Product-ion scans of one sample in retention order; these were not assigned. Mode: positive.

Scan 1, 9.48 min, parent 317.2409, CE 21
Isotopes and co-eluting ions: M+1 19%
- Large, above 10% of base peak: 102.1277 125.1499
- Small, below 10%: 56.0397

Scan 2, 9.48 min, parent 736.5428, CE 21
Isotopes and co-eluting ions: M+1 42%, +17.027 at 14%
- Large, above 10% of base peak: 83.9833 125.8667 198.8917 234.9327 255.9662 294.0254 301.9252 381.7393 414.6942 552.3287 598.7802 607.3884 608.3945 664.4549 702.6248

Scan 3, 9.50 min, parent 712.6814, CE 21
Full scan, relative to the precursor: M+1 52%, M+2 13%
- Large, above 10% of base peak: 88.1120
- Small, below 10%: 142.9587 493.6016

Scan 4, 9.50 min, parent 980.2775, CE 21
- Large, above 10% of base peak: 221.0843 281.0512 299.0616 355.0698 359.0284 429.0882 980.2778
- Small, below 10%: 149.0448 167.0552 225.0428 239.0949 285.0092 295.1031 341.0180 344.9744 400.9846 415.0365 503.1072

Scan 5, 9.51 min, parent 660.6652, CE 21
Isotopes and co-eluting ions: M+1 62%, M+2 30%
- Large, above 10% of base peak: 266.2847 642.6547 643.5858 660.6655
- Small, below 10%: 97.0534 104.0958 117.1281 140.0329 179.1314 247.8815 284.2948 347.1359 534.1279 625.5783

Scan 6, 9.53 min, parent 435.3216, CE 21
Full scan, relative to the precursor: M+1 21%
- Large, above 10% of base peak: 118.8348 137.0726 149.0233 209.8048

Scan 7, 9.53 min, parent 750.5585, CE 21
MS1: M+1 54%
- Large, above 10% of base peak: 88.1120 750.5580

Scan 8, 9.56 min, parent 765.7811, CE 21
- Large, above 10% of base peak: 102.1276 103.1310

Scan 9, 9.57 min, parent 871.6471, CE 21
- Large, above 10% of base peak: 184.0734 209.2015
- Small, below 10%: 141.1510 185.0771 214.8485 396.1035 423.3951 460.2622 816.2054 837.5980

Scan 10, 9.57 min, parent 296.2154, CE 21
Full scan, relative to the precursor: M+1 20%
- Large, above 10% of base peak: 70.9156 125.1074 126.1108 133.9289 174.2139 207.1857 208.1892 241.0960
- Small, below 10%: 88.0639

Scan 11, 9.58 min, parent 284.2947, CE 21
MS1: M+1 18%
- Large, above 10% of base peak: 284.2946
- Small, below 10%: 284.0565

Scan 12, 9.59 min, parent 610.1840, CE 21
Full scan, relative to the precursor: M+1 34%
- Large, above 10% of base peak: 170.8717 202.0896 239.0949 277.8026 355.0701 511.1779 537.5355 610.1848
- Small, below 10%: 202.9678

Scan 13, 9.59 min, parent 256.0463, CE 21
- Large, above 10% of base peak: 194.0092 256.0459
- Small, below 10%: 88.0755 125.1073

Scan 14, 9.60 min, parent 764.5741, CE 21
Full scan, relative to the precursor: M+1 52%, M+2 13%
- Large, above 10% of base peak: 102.1276 764.5740

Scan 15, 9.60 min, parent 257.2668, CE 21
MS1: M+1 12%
- Large, above 10% of base peak: 257.2668
- Small, below 10%: 51.0600 90.9388 125.1078 159.0852 179.8303 195.0130 196.0047 198.7656

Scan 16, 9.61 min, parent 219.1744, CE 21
- Large, above 10% of base peak: 219.1742
- Small, below 10%: 56.0715 80.0346 114.0238 179.0508 217.0152

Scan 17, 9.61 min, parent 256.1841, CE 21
- Large, above 10% of base peak: 256.1840
- Small, below 10%: 194.0091

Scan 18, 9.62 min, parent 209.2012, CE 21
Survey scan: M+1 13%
- Large, above 10% of base peak: 209.2010
- Small, below 10%: 149.0232 167.0338

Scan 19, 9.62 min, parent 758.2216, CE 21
- Large, above 10% of base peak: 184.0733 281.0508 299.0617 355.0692 359.0280 415.0363 429.0875 503.1052 758.2207
- Small, below 10%: 112.0659 149.0448 221.0845 225.0421 239.0948 341.0177 344.9762 431.6685 606.9039

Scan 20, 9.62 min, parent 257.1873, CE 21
- Large, above 10% of base peak: 257.1875
- Small, below 10%: 71.9191 97.0736 116.9942 154.8176 171.8331 174.1687 195.0127 251.7494

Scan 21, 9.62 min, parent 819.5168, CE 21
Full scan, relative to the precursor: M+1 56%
- Large, above 10% of base peak: 156.1747 184.0738 429.2395 433.1304 593.6385

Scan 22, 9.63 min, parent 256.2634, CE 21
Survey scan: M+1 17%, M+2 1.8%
- Large, above 10% of base peak: 256.2632
- Small, below 10%: 194.0094

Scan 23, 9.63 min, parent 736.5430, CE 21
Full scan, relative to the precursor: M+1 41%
- Large, above 10% of base peak: 551.3291 607.3883 663.4540 736.5418
- Small, below 10%: 88.1118 184.0738 460.7021 491.3255 495.2652 529.3251 542.2205 627.0552

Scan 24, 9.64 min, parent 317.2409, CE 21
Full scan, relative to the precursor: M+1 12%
- Large, above 10% of base peak: 69.0522 91.0582 102.1276 145.8902 202.0898 211.7504 299.1622
- Small, below 10%: 191.0358

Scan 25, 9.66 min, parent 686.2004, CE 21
- Large, above 10% of base peak: 355.0702 429.0874 431.0872 686.2014
- Small, below 10%: 73.0468 85.8918 93.9029 175.9732 229.0577 239.0949 328.2839 341.0173 357.0677 359.0273 361.0257 512.7281 585.1721 648.2965

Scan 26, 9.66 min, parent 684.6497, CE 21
- Large, above 10% of base peak: 73.0467 149.0444 221.0842 225.0430 281.0508 285.0085 299.0624 341.0176 355.0696 356.0695 359.0279 400.9855 409.1280 429.0887 430.0892 661.3439
- Small, below 10%: 198.9251 215.9923

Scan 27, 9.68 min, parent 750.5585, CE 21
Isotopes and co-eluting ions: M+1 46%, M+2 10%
- Large, above 10% of base peak: 88.1120 750.5581

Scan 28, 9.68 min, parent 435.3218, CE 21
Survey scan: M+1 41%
- Large, above 10% of base peak: 89.9251 98.9842 136.0317 175.9485 188.9787 202.0898 235.2955 272.0132 273.1963 340.2415 403.8617 435.3266

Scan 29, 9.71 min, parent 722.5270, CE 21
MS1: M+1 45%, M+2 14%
- Large, above 10% of base peak: 495.2654 551.3276 607.3903 663.4535 722.5266
- Small, below 10%: 102.0081 107.0675 165.0441 252.0283 261.8333 264.2679 664.4554

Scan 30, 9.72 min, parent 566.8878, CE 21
- Large, above 10% of base peak: 71.8805 114.1448 158.9643 237.7928 281.2959 282.2794 282.2979 283.2831 299.3058 300.3095 309.3271 310.3100 310.3309 311.3137 327.3372 328.3405 430.8513 430.9148

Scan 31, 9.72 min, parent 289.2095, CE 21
- Large, above 10% of base peak: 88.1121 146.9619 158.9649 182.8073 225.1282

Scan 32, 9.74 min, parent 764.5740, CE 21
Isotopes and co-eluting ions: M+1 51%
- Large, above 10% of base peak: 102.1276 764.5737

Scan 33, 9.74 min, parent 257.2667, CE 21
- Large, above 10% of base peak: 257.2669
- Small, below 10%: 75.9006 97.1131 99.0305 167.9731 195.0127 196.0052 240.1965

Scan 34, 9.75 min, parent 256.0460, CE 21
- Large, above 10% of base peak: 194.0092 256.0460
- Small, below 10%: 88.0756 157.0793

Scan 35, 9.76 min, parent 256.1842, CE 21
- Large, above 10% of base peak: 256.1841
- Small, below 10%: 88.0756 194.0093 203.0855

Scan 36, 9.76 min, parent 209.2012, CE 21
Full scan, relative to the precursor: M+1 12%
- Large, above 10% of base peak: 209.2011
- Small, below 10%: 149.0233 167.0340

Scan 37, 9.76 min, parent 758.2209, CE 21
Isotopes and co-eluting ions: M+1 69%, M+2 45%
- Large, above 10% of base peak: 149.0450 184.0732 281.0500 299.0619 355.0703 359.0286 415.0358 429.0880 503.1077 758.2214
- Small, below 10%: 145.9584 185.8260 221.0842 225.0427 239.0949 341.0194 500.9395 558.9126

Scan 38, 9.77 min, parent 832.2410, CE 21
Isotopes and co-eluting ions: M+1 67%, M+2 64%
- Large, above 10% of base peak: 184.0733 185.0770 221.0842 299.0623 355.0700 415.0365 832.2386
- Small, below 10%: 158.9642 170.1542 239.0946 240.1493 281.0510 285.0080 341.0187 359.0308 429.0893 475.5173 733.8545

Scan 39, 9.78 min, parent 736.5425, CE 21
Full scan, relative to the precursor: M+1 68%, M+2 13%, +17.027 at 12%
- Large, above 10% of base peak: 551.3275 607.3915 663.4524 736.5419
- Small, below 10%: 126.1272 258.0223 310.1655 374.8632 384.4409 412.4474 432.4952 495.2620 656.2745 716.2229

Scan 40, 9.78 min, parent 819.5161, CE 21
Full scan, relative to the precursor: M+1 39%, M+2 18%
- Large, above 10% of base peak: 156.1746 184.0742 310.2834 637.0596 756.4433 783.6646

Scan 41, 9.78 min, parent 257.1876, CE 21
- Large, above 10% of base peak: 257.1875
- Small, below 10%: 65.0898 67.0354 67.0377 117.0798 195.0124 226.2478 228.2616

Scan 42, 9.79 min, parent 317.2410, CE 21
- Large, above 10% of base peak: 102.1277 113.1225

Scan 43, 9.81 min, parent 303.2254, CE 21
- Large, above 10% of base peak: 82.0836 102.1277
- Small, below 10%: 276.9053

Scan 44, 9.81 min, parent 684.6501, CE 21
- Large, above 10% of base peak: 73.0469 149.0451 152.8338 221.0848 239.0953 281.0518 299.0620 331.9529 341.0179 355.0694 356.0706 359.0280 360.0284 429.0889 430.0913 442.9681 670.4714 684.6503

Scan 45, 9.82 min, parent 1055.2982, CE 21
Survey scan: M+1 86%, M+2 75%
- Large, above 10% of base peak: 149.0448 221.0845 225.0431 239.0950 281.0511 285.0098 299.0616 300.0617 341.0191 355.0701 356.0703 357.0682 359.0285 361.0271 415.0367 429.0890 430.0891 431.0855

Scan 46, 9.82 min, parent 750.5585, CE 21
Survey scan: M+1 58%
- Large, above 10% of base peak: 88.1120 750.5581

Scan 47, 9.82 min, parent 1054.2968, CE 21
- Large, above 10% of base peak: 221.0844 281.0510 299.0615 355.0699 359.0288 429.0887 1054.2966
- Small, below 10%: 149.0449 167.0554 225.0429 239.0948 285.0090 295.1036 341.0179 356.0713 415.0365 503.1069 1037.2667

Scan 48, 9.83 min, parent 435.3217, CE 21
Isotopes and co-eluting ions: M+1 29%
- Large, above 10% of base peak: 67.0198 109.0694 119.0459 148.0639 149.8744 281.9076 435.3254

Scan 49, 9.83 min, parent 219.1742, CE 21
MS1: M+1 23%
- Large, above 10% of base peak: 219.1743
- Small, below 10%: 70.5157 88.5674 104.4813

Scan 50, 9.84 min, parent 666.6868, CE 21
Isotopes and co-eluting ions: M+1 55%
- Large, above 10% of base peak: 102.1277 565.5665 666.6843
- Small, below 10%: 144.8853 191.0091 227.2713 434.7654 434.9422 493.2534 498.2737 551.5031 573.0175 593.5953 610.4015 648.6920

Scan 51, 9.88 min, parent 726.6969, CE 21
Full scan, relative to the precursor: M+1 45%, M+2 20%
- Large, above 10% of base peak: 102.1277 726.7073
- Small, below 10%: 129.8263 265.2862

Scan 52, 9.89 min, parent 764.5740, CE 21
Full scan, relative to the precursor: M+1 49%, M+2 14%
- Large, above 10% of base peak: 102.1276 764.5738

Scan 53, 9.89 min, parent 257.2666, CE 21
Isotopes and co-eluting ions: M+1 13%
- Large, above 10% of base peak: 257.2669
- Small, below 10%: 78.0385 93.9692 194.0090 194.0837 195.0129 196.0052

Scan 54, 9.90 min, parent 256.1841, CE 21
- Large, above 10% of base peak: 256.1841
- Small, below 10%: 125.1073 194.0092

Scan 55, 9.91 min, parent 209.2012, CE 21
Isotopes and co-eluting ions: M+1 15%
- Large, above 10% of base peak: 209.2011
- Small, below 10%: 149.0233 167.0336

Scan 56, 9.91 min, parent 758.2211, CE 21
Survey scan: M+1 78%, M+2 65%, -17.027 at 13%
- Large, above 10% of base peak: 184.0734 281.0511 299.0621 359.0277 429.0892 758.2219
- Small, below 10%: 116.1007 149.0451 167.0562 202.0899 221.0847 225.0433 239.0948 341.0180 344.9779 355.0706 415.0368 503.1072

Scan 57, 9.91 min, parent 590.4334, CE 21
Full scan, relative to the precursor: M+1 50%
- Large, above 10% of base peak: 92.0329 102.1278 127.0828 177.0326 202.0897 242.8773 295.3254 447.9297 482.4865

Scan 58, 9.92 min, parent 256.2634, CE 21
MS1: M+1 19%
- Large, above 10% of base peak: 256.2634
- Small, below 10%: 194.0093

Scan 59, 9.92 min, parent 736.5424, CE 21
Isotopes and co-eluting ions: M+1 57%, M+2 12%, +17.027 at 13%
- Large, above 10% of base peak: 607.3893 663.4546 736.5422
- Small, below 10%: 84.8958 171.8078 344.3252 495.2646 551.3270

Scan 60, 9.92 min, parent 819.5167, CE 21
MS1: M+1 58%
- Large, above 10% of base peak: 99.9021 102.1276 128.0818 146.8821 156.1745 174.8218 184.0737 250.1544 293.9074 429.2391 530.4510 634.5818

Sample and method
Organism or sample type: Homo sapiens; human cytomegalovirus
Acquired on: Thermo Orbitrap Exploris 240
Sample: method: positive mode, reversed phase C18; dose: 100 ug/mL; time: 72 hours post infection; treatment: HCMV infection with phosphonoacetic acid; material: cultured primary fibroblast cells; strain: primary human foreskin fibroblasts (HFF)
Project: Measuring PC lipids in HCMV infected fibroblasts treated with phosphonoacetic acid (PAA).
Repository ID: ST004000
